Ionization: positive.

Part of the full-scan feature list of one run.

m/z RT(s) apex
554.010 677 3.7e4
292.118 678 2.9e5
296.097 678 9.3e4
530.133 678 6.5e4
444.067 678 5.7e4
512.122 678 5.7e4
312.092 678 4.6e4
114.055 678 4.5e4
381.082 678 4.1e4
303.047 680 1.2e5
301.053 680 7.8e4
212.085 680 5.4e4
649.176 680 4.0e4
400.243 680 3.7e4
333.044 681 8.0e4
289.114 681 7.6e4
160.037 683 4.7e5
159.040 683 3.0e5
88.039 683 2.5e5
116.034 683 1.1e5
243.026 683 5.9e4
462.978 683 5.7e4
268.082 683 3.7e4
431.102 684 2.4e5
434.106 684 2.4e5
319.113 684 2.1e5
744.082 684 1.5e5
489.085 684 1.1e5
74.023 684 7.9e4
355.087 684 6.1e4
132.042 684 5.4e4
354.090 684 5.2e4
449.077 684 4.3e4
484.276 686 1.3e5
216.003 686 7.5e4
832.089 686 7.3e4
621.943 687 8.2e4
708.223 687 7.4e4
215.007 687 6.5e4
156.028 687 5.5e4
172.061 687 5.4e4
480.989 687 4.9e4
829.425 687 3.8e4
375.114 689 2.1e5
621.568 689 2.0e5
621.192 689 1.4e5
203.150 689 1.4e5
360.113 689 1.2e5
190.107 689 1.1e5
201.033 689 5.7e4
313.175 689 4.2e4
362.119 689 4.1e4
457.303 689 3.4e4
621.443 690 2.5e5
993.305 690 1.2e5
158.045 690 8.0e4
290.145 690 6.6e4
994.508 690 6.5e4
475.203 690 5.1e4
269.077 690 4.9e4
241.082 690 4.5e4
307.066 690 4.5e4
304.033 690 4.2e4
245.076 690 3.7e4
287.087 692 2.0e5
365.069 692 1.4e5
993.906 692 1.3e5
249.071 692 1.2e5
452.151 692 9.6e4
469.000 692 8.7e4
408.161 692 7.0e4
829.088 692 6.4e4
621.067 692 6.3e4
324.092 692 5.4e4
240.142 692 5.1e4
829.256 692 4.2e4
424.155 692 4.2e4
631.170 693 3.4e5
709.647 693 2.7e5
205.082 693 1.2e5
710.791 693 1.0e5
994.106 693 7.6e4
404.025 693 6.7e4
405.022 693 6.6e4
410.073 693 6.4e4
415.028 693 4.6e4
305.116 693 4.3e4
260.076 693 4.3e4
126.055 693 3.8e4
363.150 695 3.8e5
710.505 695 3.0e5
827.921 695 2.6e5
350.155 695 1.9e5
263.087 695 1.1e5
101.071 695 8.8e4
406.019 695 6.0e4
623.191 695 5.8e4
993.105 695 4.1e4
538.165 695 4.0e4
832.088 695 4.0e4
828.088 696 3.3e5
621.317 696 2.6e5
462.992 696 2.4e5
408.106 696 6.7e4
994.306 696 5.3e4
177.087 696 4.8e4
329.047 696 3.6e4
461.996 698 6.3e4
832.257 698 3.4e4
446.022 699 1.4e5
233.015 699 5.8e4
388.087 699 4.4e4
993.706 701 1.6e5
993.506 701 1.5e5
621.693 701 1.3e5
394.091 701 1.2e5
828.922 701 7.7e4
623.442 701 7.5e4
196.982 701 7.5e4
408.006 701 6.5e4
295.051 701 6.4e4
313.064 701 4.3e4
439.033 701 4.1e4
441.270 701 3.6e4
252.993 702 4.7e5
482.997 702 1.6e5
828.756 702 1.5e5
268.967 702 7.6e4
230.027 702 5.3e4
334.984 702 5.2e4
461.015 702 5.2e4
832.006 702 4.6e4
414.950 702 3.8e4
367.035 702 3.7e4
184.067 702 3.6e4
355.027 702 3.4e4
746.098 704 1.5e5
768.080 704 4.4e4
164.060 704 4.2e4
498.971 704 3.8e4
308.988 704 3.7e4
176.092 704 3.4e4
234.077 705 2.4e5
338.071 705 2.3e5
290.098 705 2.1e5
367.093 705 1.5e5
343.084 705 1.4e5
330.029 705 1.3e5
621.818 705 1.0e5
827.754 705 9.8e4
712.790 705 7.1e4
322.069 705 5.5e4
412.962 705 4.8e4
291.082 705 4.6e4
621.944 705 4.2e4
215.066 705 4.1e4
315.083 705 4.0e4
618.448 705 4.0e4
280.136 705 3.7e4
143.082 705 3.6e4
308.109 705 3.6e4
329.032 705 3.6e4
712.218 707 2.4e5
712.361 707 2.1e5
362.062 707 1.8e5
712.075 707 1.7e5
194.118 707 1.2e5
311.112 707 1.2e5
351.066 707 8.1e4
711.932 707 7.8e4
341.011 707 5.4e4
645.130 707 4.4e4
309.040 707 3.9e4
211.038 707 3.6e4
712.647 708 1.1e5
830.922 708 9.6e4
623.693 708 4.9e4
712.504 710 1.9e5
831.089 710 9.3e4
996.704 710 6.0e4
831.840 710 4.8e4
238.038 711 1.3e5
250.051 711 6.5e4
172.024 711 4.0e4
174.998 713 3.7e4
831.422 715 4.6e4
70.570 715 3.8e4
623.317 716 7.1e4
996.505 716 4.8e4
669.078 718 2.4e5
641.148 718 1.9e5
657.123 718 1.4e5
164.103 718 1.3e5
618.163 718 1.1e5
651.113 718 9.5e4
231.043 718 8.9e4
831.255 718 7.4e4
484.116 718 5.5e4
675.085 718 5.0e4
997.106 718 4.5e4
